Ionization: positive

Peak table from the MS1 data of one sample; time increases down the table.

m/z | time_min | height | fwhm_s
394.346 | 14.84 | 4.6e1 | 24
422.365 | 14.84 | 3.8e1 | 5
747.557 | 14.84 | 3.3e1 | 5
528.420 | 14.85 | 1.0e2 | 36
243.887 | 14.85 | 9.0e1 | 6
410.347 | 14.85 | 7.4e1 | 8
529.441 | 14.85 | 6.5e1 | 6
477.413 | 14.85 | 3.6e1 | 6
463.399 | 14.85 | 3.4e1 | 6
503.426 | 14.85 | 3.3e1 | 5
606.590 | 14.85 | 3.3e1 | 8
450.405 | 14.86 | 5.1e1 | 14
576.552 | 14.86 | 4.5e1 | 8
536.519 | 14.86 | 4.4e1 | 3
421.350 | 14.86 | 3.9e1 | 7
434.365 | 14.86 | 3.5e1 | 4
410.354 | 14.87 | 7.6e1 | 42
504.447 | 14.87 | 6.4e1 | 6
540.444 | 14.87 | 5.4e1 | 6
571.472 | 14.87 | 4.5e1 | 7
488.410 | 14.87 | 3.7e1 | 3
174.964 | 14.87 | 3.5e1 | 8
501.416 | 14.87 | 3.5e1 | 4
658.511 | 14.87 | 7.5e1 | 3
542.439 | 14.87 | 6.3e1 | 10
507.462 | 14.87 | 3.7e1 | 5
514.439 | 14.87 | 3.6e1 | 6
608.599 | 14.87 | 3.3e1 | 6
467.431 | 14.88 | 5.3e1 | 4
465.401 | 14.88 | 4.8e1 | 5
672.546 | 14.88 | 4.3e1 | 6
510.503 | 14.88 | 3.9e1 | 4
429.325 | 14.88 | 3.3e1 | 7
703.545 | 14.88 | 3.1e1 | 3
476.415 | 14.89 | 6.0e1 | 5
524.517 | 14.89 | 5.1e1 | 12
580.573 | 14.89 | 4.2e1 | 6
590.565 | 14.89 | 4.0e1 | 5
464.421 | 14.90 | 6.9e1 | 17
594.601 | 14.90 | 3.5e1 | 4
408.363 | 14.91 | 5.6e1 | 9
453.414 | 14.91 | 5.6e1 | 8
495.468 | 14.91 | 4.6e1 | 7
507.471 | 14.91 | 4.5e1 | 13
604.570 | 14.91 | 4.2e1 | 5
620.606 | 14.91 | 4.1e1 | 7
499.404 | 14.91 | 4.1e1 | 8
477.427 | 14.91 | 4.1e1 | 4
544.483 | 14.91 | 4.0e1 | 12
484.392 | 14.92 | 1.0e2 | 6
498.401 | 14.92 | 7.3e1 | 20
572.453 | 14.92 | 6.8e1 | 6
475.403 | 14.92 | 5.1e1 | 5
439.396 | 14.92 | 3.9e1 | 7
519.462 | 14.92 | 3.5e1 | 5
391.286 | 14.92 | 3.4e1 | 9
622.626 | 14.92 | 3.2e1 | 3
540.452 | 14.93 | 6.5e1 | 9
702.548 | 14.94 | 7.5e1 | 3
527.435 | 14.94 | 4.6e1 | 4
616.581 | 14.94 | 3.9e1 | 2
598.487 | 14.94 | 3.9e1 | 5
286.913 | 14.94 | 3.4e1 | 8
142.990 | 14.95 | 4.4e1 | 10
503.440 | 14.95 | 3.8e1 | 9
533.482 | 14.95 | 3.0e1 | 7
602.556 | 14.96 | 3.9e1 | 8
488.410 | 14.96 | 3.9e1 | 8
526.433 | 14.97 | 9.9e1 | 7
580.566 | 14.97 | 6.1e1 | 5
475.411 | 14.97 | 5.8e1 | 17
503.420 | 14.97 | 4.1e1 | 6
421.348 | 14.97 | 3.6e1 | 6
716.542 | 14.97 | 3.5e1 | 6
614.490 | 14.98 | 1.0e2 | 13
115.967 | 14.98 | 6.1e1 | 13
552.542 | 14.98 | 6.0e1 | 7
564.545 | 14.98 | 5.7e1 | 13
568.581 | 14.98 | 3.8e1 | 5
622.623 | 14.98 | 3.7e1 | 4
574.522 | 14.98 | 3.7e1 | 10
284.911 | 14.98 | 8.7e1 | 22
245.881 | 14.98 | 5.2e1 | 21
659.523 | 14.98 | 5.1e1 | 11
588.548 | 14.98 | 4.7e1 | 9
455.450 | 14.98 | 3.1e1 | 4
468.426 | 14.99 | 1.2e2 | 4
245.879 | 14.99 | 5.8e1 | 6
502.429 | 14.99 | 5.1e1 | 13
485.388 | 14.99 | 5.0e1 | 8
379.308 | 14.99 | 4.8e1 | 14
421.358 | 14.99 | 4.1e1 | 3
286.907 | 14.99 | 3.5e1 | 5
551.533 | 14.99 | 3.5e1 | 8
460.379 | 14.99 | 3.3e1 | 5
494.802 | 14.99 | 3.1e1 | 5
487.375 | 15.00 | 5.0e1 | 5
423.346 | 15.00 | 5.0e1 | 9
442.435 | 15.00 | 4.0e1 | 18
527.437 | 15.00 | 3.8e1 | 5
447.360 | 15.00 | 3.6e1 | 2
428.424 | 15.00 | 3.3e1 | 5
438.391 | 15.01 | 9.2e1 | 46
496.480 | 15.01 | 8.9e1 | 5
357.256 | 15.01 | 4.5e1 | 7
616.458 | 15.01 | 4.3e1 | 3
579.547 | 15.01 | 3.7e1 | 6
686.534 | 15.01 | 3.7e1 | 7
407.339 | 15.01 | 3.3e1 | 11
508.485 | 15.02 | 8.6e1 | 13
518.471 | 15.02 | 7.3e1 | 10
558.489 | 15.02 | 5.7e1 | 6
628.508 | 15.02 | 5.2e1 | 6
513.429 | 15.02 | 3.5e1 | 5
186.981 | 15.03 | 9.6e1 | 33
702.536 | 15.03 | 7.3e1 | 9
498.398 | 15.03 | 6.6e1 | 4
477.417 | 15.03 | 4.9e1 | 13
543.445 | 15.03 | 4.6e1 | 9
535.503 | 15.03 | 3.8e1 | 7
632.617 | 15.03 | 3.8e1 | 8
449.381 | 15.03 | 3.5e1 | 5
377.321 | 15.03 | 3.1e1 | 4
174.958 | 15.03 | 3.1e1 | 9
467.430 | 15.03 | 4.9e1 | 5
549.513 | 15.03 | 4.9e1 | 13
574.528 | 15.03 | 4.1e1 | 3
426.416 | 15.03 | 3.0e1 | 5
396.339 | 15.04 | 6.6e1 | 21
454.370 | 15.04 | 5.9e1 | 5
145.954 | 15.04 | 4.3e1 | 6
442.430 | 15.04 | 4.3e1 | 7
568.572 | 15.04 | 4.2e1 | 4
648.644 | 15.04 | 3.5e1 | 7
408.362 | 15.05 | 6.0e1 | 14
475.404 | 15.05 | 5.6e1 | 12
514.439 | 15.05 | 4.5e1 | 10
540.549 | 15.05 | 4.3e1 | 7
448.382 | 15.05 | 3.6e1 | 10
747.556 | 15.05 | 3.3e1 | 7
440.357 | 15.06 | 9.6e1 | 5
658.515 | 15.06 | 9.0e1 | 16
562.528 | 15.06 | 6.2e1 | 11
544.487 | 15.06 | 5.5e1 | 6
380.329 | 15.06 | 4.9e1 | 15
501.403 | 15.06 | 3.6e1 | 6
466.434 | 15.08 | 1.1e2 | 26
512.416 | 15.08 | 7.7e1 | 15
464.425 | 15.08 | 6.8e1 | 9
566.564 | 15.08 | 6.5e1 | 15
335.279 | 15.08 | 5.9e1 | 20
165.991 | 15.08 | 5.0e1 | 24
517.445 | 15.08 | 4.7e1 | 3
498.503 | 15.08 | 4.1e1 | 3
608.610 | 15.08 | 4.1e1 | 5
672.518 | 15.08 | 4.0e1 | 11
455.434 | 15.08 | 3.9e1 | 4
579.561 | 15.08 | 3.8e1 | 5
499.398 | 15.08 | 3.7e1 | 7
577.397 | 15.08 | 3.1e1 | 5
494.466 | 15.09 | 1.1e2 | 8
478.440 | 15.09 | 8.3e1 | 2
467.442 | 15.09 | 6.0e1 | 7
156.993 | 15.09 | 4.8e1 | 10
450.397 | 15.09 | 4.7e1 | 4
600.465 | 15.09 | 4.7e1 | 4
535.493 | 15.09 | 4.7e1 | 6
462.396 | 15.09 | 4.5e1 | 4
670.597 | 15.09 | 3.8e1 | 5
415.302 | 15.09 | 3.6e1 | 9
407.333 | 15.09 | 3.6e1 | 11
270.276 | 15.09 | 3.3e1 | 5
606.599 | 15.09 | 6.3e1 | 5
509.470 | 15.09 | 6.2e1 | 6
523.497 | 15.09 | 5.9e1 | 12
423.354 | 15.09 | 5.0e1 | 6
422.377 | 15.09 | 4.8e1 | 4
443.336 | 15.09 | 4.4e1 | 7
493.452 | 15.10 | 6.9e1 | 17
366.317 | 15.10 | 6.3e1 | 3
606.590 | 15.10 | 6.0e1 | 13
746.569 | 15.10 | 5.8e1 | 11
505.452 | 15.10 | 5.4e1 | 23
149.954 | 15.10 | 5.2e1 | 25
149.025 | 15.10 | 4.9e1 | 29
568.583 | 15.10 | 3.9e1 | 4
619.599 | 15.10 | 3.4e1 | 5
636.646 | 15.10 | 3.4e1 | 3
570.459 | 15.11 | 1.1e2 | 4
530.455 | 15.11 | 6.6e1 | 4
604.579 | 15.11 | 6.1e1 | 10
313.903 | 15.11 | 3.3e1 | 10
529.430 | 15.12 | 6.8e1 | 5
622.279 | 15.12 | 6.8e1 | 7
422.366 | 15.12 | 5.8e1 | 10
630.593 | 15.12 | 4.6e1 | 8
156.989 | 15.12 | 4.2e1 | 3
703.539 | 15.12 | 4.2e1 | 5
394.349 | 15.12 | 4.0e1 | 10
663.463 | 15.12 | 3.9e1 | 10
291.253 | 15.12 | 3.5e1 | 9
445.323 | 15.13 | 6.4e1 | 5
453.420 | 15.13 | 4.8e1 | 6
760.578 | 15.13 | 4.7e1 | 8
543.439 | 15.13 | 3.8e1 | 4
662.659 | 15.13 | 3.5e1 | 12
620.267 | 15.14 | 6.3e1 | 8
544.479 | 15.14 | 5.4e1 | 4
547.500 | 15.14 | 4.6e1 | 6
459.344 | 15.14 | 4.6e1 | 6
612.525 | 15.14 | 4.1e1 | 7
541.430 | 15.14 | 3.7e1 | 3
476.422 | 15.14 | 6.1e1 | 28
608.611 | 15.14 | 5.6e1 | 3
610.603 | 15.14 | 5.6e1 | 7
527.427 | 15.14 | 5.2e1 | 9
469.448 | 15.14 | 4.5e1 | 4
631.568 | 15.14 | 4.4e1 | 4
411.363 | 15.14 | 3.6e1 | 6
591.564 | 15.14 | 3.6e1 | 9
182.963 | 15.15 | 1.1e2 | 27
556.452 | 15.15 | 7.0e1 | 10
366.323 | 15.15 | 6.0e1 | 18
554.442 | 15.15 | 5.2e1 | 7
540.443 | 15.15 | 4.8e1 | 4
419.340 | 15.15 | 4.5e1 | 17
563.525 | 15.15 | 4.2e1 | 10
357.262 | 15.15 | 4.0e1 | 6
461.375 | 15.15 | 3.9e1 | 8
555.443 | 15.15 | 3.8e1 | 6
660.506 | 15.15 | 3.1e1 | 2
391.299 | 15.16 | 5.0e1 | 6
462.404 | 15.16 | 4.6e1 | 5
601.453 | 15.16 | 3.3e1 | 4
717.562 | 15.16 | 3.0e1 | 11
186.982 | 15.17 | 1.2e2 | 46
335.275 | 15.17 | 7.2e1 | 7
491.427 | 15.17 | 6.4e1 | 2
598.495 | 15.17 | 6.4e1 | 4
590.567 | 15.17 | 6.1e1 | 9
282.282 | 15.17 | 5.8e1 | 6
540.557 | 15.17 | 5.3e1 | 4
618.581 | 15.17 | 4.7e1 | 6
174.966 | 15.17 | 4.4e1 | 2
437.364 | 15.17 | 4.2e1 | 5
429.323 | 15.17 | 3.7e1 | 6
650.655 | 15.17 | 3.4e1 | 7
284.915 | 15.18 | 8.7e1 | 6
532.482 | 15.18 | 7.9e1 | 17
509.488 | 15.18 | 7.1e1 | 5
464.425 | 15.18 | 6.4e1 | 4
482.393 | 15.18 | 6.0e1 | 9
494.812 | 15.18 | 5.4e1 | 6
554.564 | 15.18 | 5.0e1 | 9
662.652 | 15.18 | 4.4e1 | 8
610.629 | 15.18 | 3.8e1 | 19
244.886 | 15.18 | 3.4e1 | 6
510.495 | 15.19 | 1.0e2 | 5
440.361 | 15.19 | 9.8e1 | 4
616.466 | 15.19 | 6.0e1 | 16
558.503 | 15.19 | 4.8e1 | 4
562.538 | 15.20 | 8.3e1 | 5
535.499 | 15.20 | 7.1e1 | 3
523.491 | 15.20 | 7.1e1 | 6
606.584 | 15.20 | 6.6e1 | 4
453.787 | 15.20 | 6.4e1 | 7
485.384 | 15.20 | 6.3e1 | 14
516.447 | 15.20 | 5.9e1 | 9
582.599 | 15.20 | 4.4e1 | 9
644.497 | 15.20 | 4.3e1 | 5
790.593 | 15.20 | 4.0e1 | 17
435.368 | 15.20 | 3.9e1 | 6
449.384 | 15.20 | 3.8e1 | 3
273.166 | 15.20 | 3.3e1 | 8
241.888 | 15.20 | 3.2e1 | 6
564.543 | 15.20 | 1.0e2 | 18
466.437 | 15.20 | 8.6e1 | 6
507.462 | 15.20 | 7.2e1 | 4
624.636 | 15.20 | 4.6e1 | 10
648.644 | 15.20 | 4.2e1 | 8
503.442 | 15.20 | 4.0e1 | 5
442.441 | 15.20 | 3.9e1 | 4
663.482 | 15.20 | 3.1e1 | 3
466.425 | 15.21 | 1.1e2 | 13
572.436 | 15.21 | 8.3e1 | 7
557.471 | 15.21 | 5.4e1 | 5
467.441 | 15.21 | 5.0e1 | 5
463.401 | 15.21 | 4.8e1 | 6
459.345 | 15.21 | 4.5e1 | 5
517.452 | 15.21 | 4.4e1 | 9
559.502 | 15.21 | 4.4e1 | 6
433.352 | 15.21 | 3.7e1 | 8
630.485 | 15.21 | 3.5e1 | 7
412.386 | 15.21 | 3.1e1 | 4
530.469 | 15.22 | 7.5e1 | 24
574.536 | 15.22 | 7.2e1 | 7
519.468 | 15.22 | 6.1e1 | 18
620.611 | 15.22 | 5.9e1 | 7
447.357 | 15.22 | 5.7e1 | 9
552.541 | 15.23 | 1.0e2 | 13
512.410 | 15.23 | 8.0e1 | 7
746.571 | 15.23 | 6.9e1 | 11
366.325 | 15.23 | 6.5e1 | 5
551.523 | 15.23 | 5.0e1 | 7
411.356 | 15.23 | 4.6e1 | 7
291.256 | 15.23 | 4.1e1 | 3
474.406 | 15.23 | 3.4e1 | 7
401.288 | 15.24 | 6.7e1 | 29
540.443 | 15.24 | 6.1e1 | 3
533.487 | 15.24 | 5.5e1 | 6
505.457 | 15.24 | 5.4e1 | 4
646.627 | 15.24 | 4.7e1 | 10
644.607 | 15.24 | 3.9e1 | 4
471.470 | 15.24 | 3.6e1 | 6
454.383 | 15.25 | 8.8e1 | 7
476.414 | 15.25 | 6.3e1 | 4
421.357 | 15.25 | 6.1e1 | 12
437.375 | 15.25 | 5.3e1 | 4
286.908 | 15.25 | 4.8e1 | 17
648.634 | 15.25 | 4.1e1 | 6
368.310 | 15.25 | 3.6e1 | 3
407.341 | 15.25 | 3.3e1 | 3
601.553 | 15.25 | 3.2e1 | 4
534.497 | 15.25 | 1.2e2 | 10
113.017 | 15.25 | 1.1e2 | 41
223.989 | 15.25 | 1.1e2 | 34
560.517 | 15.25 | 8.8e1 | 7
464.421 | 15.25 | 7.1e1 | 3
396.333 | 15.25 | 7.1e1 | 11
467.424 | 15.25 | 6.9e1 | 4
423.348 | 15.25 | 6.6e1 | 6
716.561 | 15.25 | 6.5e1 | 7
527.435 | 15.25 | 6.2e1 | 12
502.430 | 15.25 | 5.7e1 | 5
593.577 | 15.25 | 5.4e1 | 4
101.011 | 15.25 | 5.0e1 | 33
149.025 | 15.25 | 4.5e1 | 12
500.418 | 15.25 | 4.2e1 | 13
730.565 | 15.25 | 3.8e1 | 6
100.958 | 15.25 | 3.1e1 | 7
480.451 | 15.26 | 1.2e2 | 30
100.013 | 15.26 | 9.3e1 | 43
547.497 | 15.26 | 6.8e1 | 9
498.504 | 15.26 | 6.5e1 | 5
672.529 | 15.26 | 6.5e1 | 5
165.992 | 15.26 | 6.2e1 | 26
101.509 | 15.26 | 6.2e1 | 41
383.213 | 15.26 | 4.8e1 | 5
688.537 | 15.26 | 4.7e1 | 4
660.648 | 15.26 | 4.6e1 | 5
499.391 | 15.26 | 4.4e1 | 3
686.539 | 15.26 | 4.3e1 | 5
114.017 | 15.26 | 3.8e1 | 33
540.535 | 15.27 | 7.8e1 | 6
608.607 | 15.27 | 7.0e1 | 8
537.516 | 15.27 | 6.5e1 | 13
619.583 | 15.27 | 4.0e1 | 9
676.676 | 15.27 | 3.7e1 | 13
834.601 | 15.27 | 3.3e1 | 9
354.291 | 15.27 | 3.1e1 | 3
492.457 | 15.28 | 1.1e2 | 6
507.468 | 15.28 | 7.9e1 | 6
544.479 | 15.28 | 7.7e1 | 4
493.449 | 15.28 | 7.0e1 | 6
516.455 | 15.28 | 6.4e1 | 7
476.421 | 15.28 | 6.0e1 | 4
111.280 | 15.28 | 5.2e1 | 27
514.423 | 15.28 | 5.0e1 | 2
703.552 | 15.28 | 3.8e1 | 8
533.363 | 15.28 | 3.8e1 | 7
241.891 | 15.28 | 3.5e1 | 9
302.900 | 15.28 | 3.4e1 | 6
576.546 | 15.29 | 7.3e1 | 19
632.612 | 15.29 | 6.7e1 | 12
383.218 | 15.29 | 5.4e1 | 6
591.571 | 15.29 | 4.8e1 | 3
664.662 | 15.29 | 4.5e1 | 4
156.996 | 15.29 | 4.1e1 | 5
111.326 | 15.29 | 3.0e1 | 19
530.464 | 15.30 | 8.0e1 | 13
454.445 | 15.30 | 5.7e1 | 8
612.522 | 15.30 | 4.2e1 | 4
110.019 | 15.30 | 4.2e1 | 42
463.394 | 15.30 | 4.0e1 | 3
472.486 | 15.30 | 3.2e1 | 5
521.484 | 15.30 | 7.9e1 | 17
512.523 | 15.30 | 7.9e1 | 5
607.583 | 15.30 | 4.8e1 | 4
437.366 | 15.30 | 4.7e1 | 8
117.962 | 15.30 | 3.6e1 | 20
542.439 | 15.31 | 8.3e1 | 4
512.419 | 15.31 | 7.6e1 | 6
519.463 | 15.31 | 6.9e1 | 5
142.992 | 15.31 | 6.5e1 | 25
335.281 | 15.31 | 6.5e1 | 7
579.561 | 15.31 | 5.1e1 | 3
435.369 | 15.31 | 4.7e1 | 3
586.534 | 15.31 | 4.5e1 | 5
629.521 | 15.31 | 4.3e1 | 7
707.504 | 15.31 | 3.2e1 | 3
